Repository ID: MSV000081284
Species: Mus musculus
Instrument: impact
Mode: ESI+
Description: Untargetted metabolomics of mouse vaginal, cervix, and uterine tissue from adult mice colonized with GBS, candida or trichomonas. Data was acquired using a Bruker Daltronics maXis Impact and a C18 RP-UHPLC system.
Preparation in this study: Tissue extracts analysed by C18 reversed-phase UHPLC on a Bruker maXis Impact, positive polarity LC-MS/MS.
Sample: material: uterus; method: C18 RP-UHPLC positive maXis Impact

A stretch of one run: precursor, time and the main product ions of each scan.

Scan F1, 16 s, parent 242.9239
```text
81.072  148
84.083  129
95.087  57
102.093  999
103.094  63
123.117  295
128.109  86
145.048  120
186.911  82
202.102  72
```

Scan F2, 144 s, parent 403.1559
```text
129.018  46
202.106  124
359.249  59
403.156  999
```

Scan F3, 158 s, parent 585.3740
```text
84.080  25
102.092  338
103.096  40
123.119  129
145.049  22
162.073  23
184.170  52
202.106  411
203.111  36
228.125  48
284.184  106
302.195  112
324.216  26
385.267  76
402.212  76
467.344  79
558.014  106
585.375  999
```

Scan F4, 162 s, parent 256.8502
```text
81.072  159
84.082  156
85.067  38
99.043  53
101.024  36
102.092  999
123.118  305
124.120  31
128.106  55
145.050  393
184.168  35
202.105  265
212.920  29
222.943  30
234.941  48
236.946  36
252.950  75
```

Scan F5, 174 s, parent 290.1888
```text
81.072  223
84.082  133
85.065  46
95.086  42
99.045  123
101.025  107
102.092  611
123.117  423
124.120  100
128.106  70
145.049  731
162.076  35
193.138  50
202.106  999
203.108  139
228.123  68
245.149  47
284.184  42
```

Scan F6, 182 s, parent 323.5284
```text
81.072  122
84.082  48
99.045  60
101.026  62
102.091  59
123.117  259
124.123  32
143.094  56
145.049  641
146.055  43
162.080  38
202.107  999
203.109  119
228.126  67
243.148  44
284.187  45
```

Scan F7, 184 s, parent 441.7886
```text
81.071  86
102.092  999
123.115  603
128.108  95
159.064  211
166.162  102
202.107  888
203.110  124
216.123  805
217.124  125
228.123  94
284.184  376
285.179  170
298.203  75
324.215  106
334.727  216
335.232  173
441.789  114
```

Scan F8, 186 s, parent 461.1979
```text
84.083  17
459.183  381
461.199  999
```

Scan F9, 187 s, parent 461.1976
```text
84.085  25
129.100  30
459.183  544
461.199  999
```

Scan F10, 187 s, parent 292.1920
```text
79.056  105
81.072  219
84.082  215
99.046  169
101.023  67
102.093  702
123.117  795
124.120  114
143.093  340
145.049  979
159.065  225
162.077  94
193.140  74
202.106  999
203.109  115
216.121  274
227.139  76
245.149  143
```

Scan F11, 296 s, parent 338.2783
```text
116.071  31
125.104  38
142.085  42
153.126  46
154.130  39
166.136  36
226.155  488
227.157  52
331.210  35
338.278  999
```

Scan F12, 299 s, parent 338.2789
```text
116.072  62
142.088  64
153.128  51
154.134  46
166.135  70
226.154  495
227.158  53
254.216  35
330.923  31
331.209  57
338.279  999
```

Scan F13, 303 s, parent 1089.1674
```text
86.098  211
104.054  157
120.081  999
129.104  165
169.096  162
183.078  145
258.144  862
270.107  146
355.123  152
385.135  224
426.232  353
567.206  856
568.211  209
683.375  144
698.245  196
812.415  374
925.501  162
1039.546  169
```

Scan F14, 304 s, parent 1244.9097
```text
120.081  409
129.102  127
213.085  169
258.144  639
270.108  261
355.126  205
385.134  175
426.236  290
549.193  221
554.332  132
567.205  999
568.209  297
683.378  97
698.246  218
812.420  220
826.303  99
1039.540  160
1170.582  125
```

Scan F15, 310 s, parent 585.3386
```text
81.072  38
123.116  248
124.120  81
159.066  147
176.092  49
202.107  103
216.121  999
217.126  133
218.131  46
242.134  58
324.212  42
371.218  210
372.214  40
416.229  39
558.011  114
585.338  216
```

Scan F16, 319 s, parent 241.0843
```text
105.036  15
152.062  168
153.069  316
154.072  50
179.058  15
181.062  20
209.058  999
210.062  106
211.066  14
```

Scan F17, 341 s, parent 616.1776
```text
393.969  17
413.972  14
455.980  19
457.998  9
475.988  21
477.997  24
498.145  16
540.009  61
555.165  32
556.178  19
557.163  276
558.020  32
558.168  83
559.173  20
614.182  58
616.177  999
```

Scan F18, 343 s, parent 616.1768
```text
498.148  11
499.152  5
540.005  6
543.147  6
555.166  19
556.176  7
557.163  265
558.166  107
559.169  16
614.182  66
616.178  999
```

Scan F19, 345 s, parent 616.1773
```text
498.148  8
555.167  17
556.169  6
557.164  267
558.168  104
559.170  18
614.181  68
616.178  999
```

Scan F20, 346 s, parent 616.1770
```text
498.150  13
499.151  6
543.149  5
555.168  25
556.168  8
557.163  343
558.167  129
559.170  24
614.181  73
616.177  999
```

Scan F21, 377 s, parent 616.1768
```text
104.107  20
184.072  26
393.963  32
455.997  31
475.990  15
477.988  20
498.150  18
540.008  50
543.149  22
555.163  26
557.093  20
557.162  352
558.020  18
558.165  121
559.167  47
572.148  31
614.178  107
616.177  999
```

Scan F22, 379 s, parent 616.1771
```text
184.070  40
393.966  23
415.976  23
475.996  37
477.985  40
540.000  76
555.156  23
557.109  26
557.166  264
558.026  27
558.166  66
559.181  41
572.149  26
614.179  86
616.178  999
```

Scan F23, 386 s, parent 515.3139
```text
86.098  72
104.107  480
105.111  20
146.982  171
184.072  42
198.969  17
216.978  19
240.098  25
313.272  252
314.276  44
459.247  999
460.251  134
478.260  27
478.329  73
479.331  21
485.775  29
486.280  18
515.312  41
```

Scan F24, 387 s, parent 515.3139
```text
86.098  65
104.108  344
105.113  16
146.982  172
184.072  47
313.275  224
314.275  19
334.956  14
415.221  18
449.198  14
459.248  999
460.249  151
475.224  15
478.330  40
479.329  17
485.776  15
486.272  18
515.311  24
```

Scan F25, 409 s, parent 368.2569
```text
105.069  56
159.115  49
184.071  43
187.139  56
350.249  45
368.258  999
```

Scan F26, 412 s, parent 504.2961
```text
102.092  111
104.106  23
142.084  25
184.074  31
222.040  18
283.262  999
284.266  220
285.271  25
341.305  17
380.312  70
461.268  11
504.296  243
```

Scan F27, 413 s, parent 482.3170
```text
164.128  21
244.084  27
283.262  999
284.266  197
285.271  24
339.290  17
341.305  111
342.308  30
402.355  14
482.315  38
```

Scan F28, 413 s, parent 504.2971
```text
102.092  78
103.097  15
104.108  34
120.967  24
142.083  22
146.974  18
164.007  10
184.071  33
206.070  13
222.039  18
283.262  999
284.265  229
285.266  33
341.305  42
342.305  17
380.311  54
461.263  17
504.297  224
```

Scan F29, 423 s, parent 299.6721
```text
104.107  571
112.992  132
118.920  94
131.002  201
136.932  197
149.011  222
154.939  135
162.946  139
172.954  121
180.958  158
184.073  999
190.960  186
198.966  278
216.977  355
228.976  170
254.991  83
258.042  159
273.003  86
```

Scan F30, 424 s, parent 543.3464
```text
86.099  85
104.108  360
146.982  176
164.991  20
184.074  23
216.977  12
341.302  213
342.308  30
443.250  29
477.231  13
487.280  999
488.283  145
506.289  13
506.359  55
507.359  14
513.811  14
514.306  12
543.345  40
```

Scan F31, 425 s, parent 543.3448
```text
86.098  48
104.108  297
146.982  133
147.984  12
184.074  25
341.306  194
342.305  14
443.252  18
487.280  999
488.283  153
507.354  14
513.807  15
543.346  13
```

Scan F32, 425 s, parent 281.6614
```text
86.096  161
104.108  473
112.991  135
124.997  119
131.000  154
136.933  169
139.033  198
149.012  216
154.941  370
162.948  121
172.953  593
180.957  397
184.072  999
185.079  139
190.963  219
198.967  300
216.974  190
228.981  271
```

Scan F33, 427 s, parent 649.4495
```text
125.000  12
177.111  7
184.073  356
185.074  24
237.110  8
466.247  8
618.155  16
633.183  18
646.416  20
647.198  25
647.410  8
647.694  19
649.452  999
```

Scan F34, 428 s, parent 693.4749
```text
86.096  23
104.108  18
184.073  474
341.302  24
511.359  24
693.475  999
```

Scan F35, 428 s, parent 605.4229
```text
104.107  16
184.034  8
184.073  155
185.075  10
204.029  5
341.312  10
342.306  10
487.275  17
546.343  9
562.322  5
605.424  999
```

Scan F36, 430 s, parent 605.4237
```text
104.108  28
184.072  223
341.301  29
342.307  19
465.354  24
487.273  16
506.285  19
546.354  22
547.368  15
605.423  999
```

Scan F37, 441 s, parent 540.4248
```text
86.098  59
102.094  102
104.109  151
123.118  203
124.121  34
125.003  33
184.073  999
185.076  39
283.263  380
284.266  64
340.238  33
340.320  963
341.324  266
366.336  80
478.327  38
520.383  34
538.387  215
540.426  212
```

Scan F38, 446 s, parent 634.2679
```text
142.938  39
184.073  91
204.029  148
226.946  13
311.183  13
311.294  999
312.297  271
313.300  20
364.261  16
368.353  179
369.355  39
453.361  21
510.207  16
510.285  353
511.286  135
512.282  37
534.319  16
634.268  412
```

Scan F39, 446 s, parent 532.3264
```text
102.093  122
104.108  30
311.293  999
312.298  229
313.299  23
408.345  71
532.329  362
```

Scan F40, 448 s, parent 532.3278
```text
102.093  132
142.085  33
146.977  38
184.072  47
311.293  999
312.298  180
313.296  31
408.347  68
532.329  430
```

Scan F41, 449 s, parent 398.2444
```text
163.014  39
184.075  57
256.008  37
311.287  38
321.207  35
337.206  70
339.225  60
396.234  35
398.246  999
```

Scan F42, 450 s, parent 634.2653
```text
142.939  47
184.072  640
204.029  165
226.949  55
311.293  999
312.299  332
313.301  49
364.259  43
368.350  201
369.356  75
453.351  44
504.269  215
510.282  355
511.281  63
532.331  54
634.267  352
```

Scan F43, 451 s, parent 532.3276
```text
102.092  129
103.096  12
142.084  16
146.973  12
222.039  21
311.293  999
312.296  249
313.299  28
408.344  70
409.349  19
532.328  362
```

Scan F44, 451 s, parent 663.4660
```text
184.073  231
204.030  46
311.294  84
359.246  17
368.351  50
477.358  28
481.353  21
532.324  25
572.249  23
663.466  999
```

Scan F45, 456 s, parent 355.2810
```text
124.999  27
184.072  130
264.269  74
265.270  31
297.277  82
335.189  31
355.281  999
```

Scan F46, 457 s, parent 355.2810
```text
86.099  85
104.105  46
125.002  91
184.072  273
264.269  119
265.267  92
297.273  89
303.180  75
338.375  73
355.281  999
```

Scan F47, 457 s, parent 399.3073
```text
175.015  96
184.075  58
231.076  85
256.004  25
311.293  58
331.214  32
337.208  48
399.307  999
```

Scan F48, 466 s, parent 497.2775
```text
184.072  86
441.215  227
442.223  114
494.567  109
495.575  54
497.279  999
```

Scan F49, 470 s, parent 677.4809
```text
184.073  231
185.077  19
311.291  9
341.303  15
493.391  10
677.483  999
```

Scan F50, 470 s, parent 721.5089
```text
107.085  48
129.056  48
146.982  104
184.072  999
185.075  65
203.178  92
266.283  75
269.227  51
279.268  157
361.273  705
362.276  135
364.259  166
542.492  371
543.498  76
583.509  104
666.484  354
667.491  75
721.509  518
```

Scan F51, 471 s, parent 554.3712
```text
104.108  62
184.073  381
340.324  41
411.350  111
552.399  102
554.371  999
```

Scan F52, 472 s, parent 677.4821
```text
109.103  25
184.072  572
353.266  31
677.483  999
```

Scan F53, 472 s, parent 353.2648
```text
86.098  74
98.983  58
125.000  184
184.042  50
184.073  999
185.076  98
264.268  726
265.271  206
```

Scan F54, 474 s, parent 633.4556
```text
184.072  75
226.949  23
311.292  127
368.354  32
493.397  22
510.283  43
633.455  999
```

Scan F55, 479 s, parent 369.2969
```text
95.087  19
216.974  15
311.209  23
311.294  999
312.298  192
313.302  25
369.297  657
```

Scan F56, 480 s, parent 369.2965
```text
95.085  15
311.294  999
312.298  239
369.296  398
```

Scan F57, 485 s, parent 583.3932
```text
184.072  33
331.205  26
389.250  22
519.257  31
558.015  37
583.395  999
```

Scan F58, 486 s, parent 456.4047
```text
85.030  784
144.100  153
184.071  62
295.305  97
339.333  109
397.325  219
398.336  67
456.401  999
```

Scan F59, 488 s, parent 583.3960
```text
558.019  118
583.393  999
```

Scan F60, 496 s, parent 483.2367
```text
85.029  78
142.913  38
142.939  752
144.933  46
160.949  54
480.551  133
481.543  51
483.236  999
```

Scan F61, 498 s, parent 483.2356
```text
85.031  141
142.939  730
144.930  47
480.327  99
480.554  270
481.321  67
481.557  121
483.237  999
```

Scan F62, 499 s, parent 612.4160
```text
184.074  28
609.395  25
612.416  999
```

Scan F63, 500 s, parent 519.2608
```text
270.321  5
307.110  7
362.259  5
363.167  8
371.265  15
380.272  7
519.261  999
```

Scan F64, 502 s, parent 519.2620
```text
184.072  9
270.316  8
362.258  12
363.169  8
371.265  24
371.766  10
380.266  6
516.394  30
517.338  5
517.392  13
519.261  999
```

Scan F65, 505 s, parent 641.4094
```text
184.073  26
255.231  336
256.236  45
283.261  999
284.267  153
285.270  37
311.294  381
312.293  33
638.389  18
639.308  29
639.392  249
641.408  954
```

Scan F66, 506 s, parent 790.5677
```text
86.098  26
124.999  19
146.982  35
184.072  999
185.076  81
186.076  17
585.524  15
603.541  14
605.551  40
606.550  21
607.506  29
725.555  20
731.499  101
732.501  44
787.609  23
788.011  14
788.615  35
790.568  100
```

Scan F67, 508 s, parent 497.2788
```text
158.963  102
441.219  236
494.566  711
495.570  234
497.278  999
```

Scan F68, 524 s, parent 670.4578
```text
145.941  19
184.069  27
283.262  486
284.265  116
309.270  20
311.294  511
312.299  68
313.297  17
447.289  15
667.415  31
668.623  253
670.456  999
```

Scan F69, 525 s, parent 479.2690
```text
142.937  60
479.267  999
```

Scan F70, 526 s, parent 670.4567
```text
184.077  19
283.263  481
284.266  112
311.293  446
312.296  104
389.250  16
667.399  15
668.620  197
670.458  999
```

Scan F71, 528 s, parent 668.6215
```text
184.072  35
226.955  32
283.262  999
284.265  207
309.279  89
311.257  32
311.292  825
312.295  188
313.297  40
389.264  28
665.406  43
666.413  27
666.610  62
668.620  414
```

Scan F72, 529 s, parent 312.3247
```text
88.077  127
312.324  999
```

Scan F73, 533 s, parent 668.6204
```text
158.965  29
226.952  25
281.222  26
283.215  30
283.262  999
284.266  228
309.278  106
310.284  31
311.243  37
311.293  936
312.297  121
665.414  45
665.505  68
666.498  31
666.607  99
668.619  380
```

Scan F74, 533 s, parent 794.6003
```text
86.097  28
146.982  39
184.072  999
185.075  81
267.268  18
341.304  28
354.280  19
606.551  55
607.562  17
651.535  355
652.539  158
653.540  35
655.565  60
656.572  31
732.510  22
792.547  26
792.591  45
794.604  47
```
